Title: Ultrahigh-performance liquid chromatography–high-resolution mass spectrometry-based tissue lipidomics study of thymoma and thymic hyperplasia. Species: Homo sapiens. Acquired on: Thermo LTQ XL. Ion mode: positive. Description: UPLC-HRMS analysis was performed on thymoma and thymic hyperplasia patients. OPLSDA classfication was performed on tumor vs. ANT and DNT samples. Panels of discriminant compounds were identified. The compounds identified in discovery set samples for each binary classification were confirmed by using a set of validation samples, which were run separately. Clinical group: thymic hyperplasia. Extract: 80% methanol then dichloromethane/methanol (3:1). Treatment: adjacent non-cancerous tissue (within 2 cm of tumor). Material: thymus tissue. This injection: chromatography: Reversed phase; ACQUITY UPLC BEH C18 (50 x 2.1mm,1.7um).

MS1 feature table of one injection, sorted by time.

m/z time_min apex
924.767 15.71 7.1e3
920.826 15.73 4.8e4
913.723 15.73 7.4e3
769.630 15.75 2.7e4
897.750 15.75 2.0e4
946.842 15.75 1.9e4
785.603 15.75 1.7e4
429.393 15.75 9.5e3
384.337 15.76 2.5e4
104.070 15.76 8.7e3
943.825 15.76 7.3e3
866.721 15.78 1.7e4
198.308 15.78 1.3e4
821.661 15.81 3.2e4
811.619 15.81 1.3e4
820.740 15.81 8.4e3
268.076 15.81 7.7e3
837.635 15.83 2.4e4
918.752 15.83 2.1e4
867.782 15.84 2.0e4
795.645 15.84 1.5e4
104.106 15.86 2.8e4
847.677 15.88 1.4e4
863.651 15.88 1.2e4
870.754 15.89 9.3e4
1004.802 15.91 9.1e3
726.660 15.91 8.1e3
752.675 15.92 1.8e4
485.466 15.92 1.6e4
198.309 15.92 1.3e4
915.682 15.94 3.6e4
908.747 15.94 2.5e4
189.097 15.94 2.3e4
767.683 15.94 1.9e4
889.666 15.94 1.5e4
776.747 15.94 1.5e4
779.693 15.94 1.3e4
899.708 15.96 3.4e4
994.328 15.96 2.0e4
102.129 15.96 9.4e3
384.323 15.96 8.9e3
384.335 15.97 1.9e4
944.768 15.97 1.7e4
198.311 15.97 1.3e4
844.721 15.97 1.0e4
458.439 15.97 7.3e3
102.126 15.99 1.1e4
802.764 16.01 8.0e4
847.820 16.01 2.4e4
873.692 16.01 1.8e4
899.763 16.01 7.3e3
894.810 16.02 3.5e4
778.691 16.02 2.4e4
922.843 16.02 1.4e4
898.775 16.02 1.1e4
829.704 16.04 8.4e3
948.859 16.05 9.4e3
324.217 16.05 8.8e3
771.646 16.07 2.4e4
787.619 16.07 1.3e4
882.751 16.09 1.3e4
200.170 16.09 8.5e3
745.629 16.09 7.8e3
856.737 16.10 2.0e4
794.739 16.10 1.1e4
823.677 16.12 4.9e4
797.662 16.12 4.0e4
804.706 16.12 2.0e4
830.722 16.12 1.4e4
1181.000 16.12 8.7e3
1159.019 16.12 7.4e3
338.319 16.12 7.2e3
839.651 16.13 3.6e4
813.635 16.13 3.0e4
795.712 16.13 2.4e4
836.733 16.13 1.0e4
1185.034 16.13 9.8e3
857.741 16.15 1.2e4
163.004 16.16 7.4e4
163.115 16.16 6.3e4
384.336 16.16 2.7e4
818.692 16.16 1.7e4
724.717 16.16 8.4e3
1006.818 16.16 7.8e3
849.694 16.18 5.0e4
865.667 16.18 3.9e4
200.175 16.18 1.5e4
818.764 16.18 1.2e4
1186.039 16.18 7.8e3
1068.346 16.20 1.6e4
338.328 16.20 1.2e4
818.773 16.20 7.6e3
924.824 16.21 1.8e4
200.172 16.21 1.7e4
429.395 16.21 1.7e4
844.699 16.21 1.4e4
384.329 16.21 1.2e4
818.681 16.21 8.8e3
938.791 16.23 7.2e3
946.784 16.24 5.6e4
102.757 16.24 2.6e4
897.804 16.24 2.2e4
1069.348 16.24 1.6e4
897.728 16.24 1.5e4
874.759 16.24 1.2e4
217.692 16.24 1.1e4
224.196 16.24 9.1e3
940.794 16.24 8.6e3
901.723 16.26 6.3e4
917.697 16.26 6.1e4
793.735 16.26 1.4e4
912.772 16.26 9.5e3
200.178 16.26 8.6e3
700.625 16.26 8.1e3
385.359 16.26 7.8e3
891.683 16.27 8.2e4
754.691 16.27 2.3e4
429.385 16.27 1.4e4
901.793 16.27 1.2e4
974.817 16.27 1.1e4
941.699 16.27 7.6e3
778.763 16.29 1.1e4
896.685 16.29 9.0e3
849.837 16.30 2.8e4
903.730 16.30 1.3e4
927.808 16.30 1.2e4
299.306 16.30 7.2e3
830.794 16.32 1.4e4
238.095 16.32 1.2e4
896.842 16.32 9.1e3
912.799 16.33 1.6e4
384.363 16.33 1.5e4
896.823 16.33 1.3e4
231.116 16.33 9.1e3
871.702 16.33 7.2e3
780.707 16.35 7.4e4
952.794 16.35 2.4e4
832.739 16.36 8.3e4
910.784 16.36 1.1e4
384.372 16.36 9.8e3
907.737 16.36 8.3e3
884.769 16.38 8.3e4
950.816 16.38 6.7e4
102.533 16.38 4.6e4
102.645 16.38 2.1e4
163.227 16.38 1.3e4
943.714 16.38 1.3e4
913.803 16.38 1.3e4
927.739 16.38 1.1e4
163.339 16.38 7.5e3
457.399 16.39 7.1e3
799.677 16.41 2.4e4
815.652 16.43 1.6e4
1143.365 16.43 1.1e4
825.694 16.44 5.4e4
841.669 16.44 3.2e4
820.778 16.44 3.0e4
851.709 16.46 6.7e4
867.684 16.46 4.6e4
1187.051 16.46 1.5e4
1142.366 16.46 8.4e3
338.334 16.47 3.1e4
874.735 16.47 1.5e4
211.692 16.47 1.3e4
383.335 16.47 8.5e3
205.086 16.47 8.4e3
205.188 16.47 7.6e3
823.747 16.49 8.2e4
872.705 16.49 4.5e4
872.608 16.49 1.7e4
1144.365 16.49 1.1e4
950.795 16.49 1.1e4
144.102 16.49 7.5e3
919.712 16.50 6.0e4
846.719 16.50 3.7e4
218.196 16.50 3.5e4
856.742 16.50 2.9e4
873.867 16.50 2.9e4
820.705 16.50 2.0e4
224.699 16.50 1.8e4
873.899 16.50 1.7e4
966.124 16.50 1.6e4
846.846 16.50 1.4e4
104.115 16.50 1.2e4
846.631 16.50 1.1e4
957.865 16.50 9.7e3
837.730 16.50 9.4e3
200.178 16.50 8.4e3
882.759 16.50 8.2e3
903.738 16.52 7.6e4
198.306 16.52 4.7e4
903.809 16.52 3.3e4
384.337 16.52 3.3e4
901.826 16.52 3.3e4
200.174 16.52 3.3e4
873.832 16.52 3.1e4
914.790 16.52 2.3e4
338.331 16.52 2.2e4
800.684 16.52 2.1e4
218.446 16.52 1.8e4
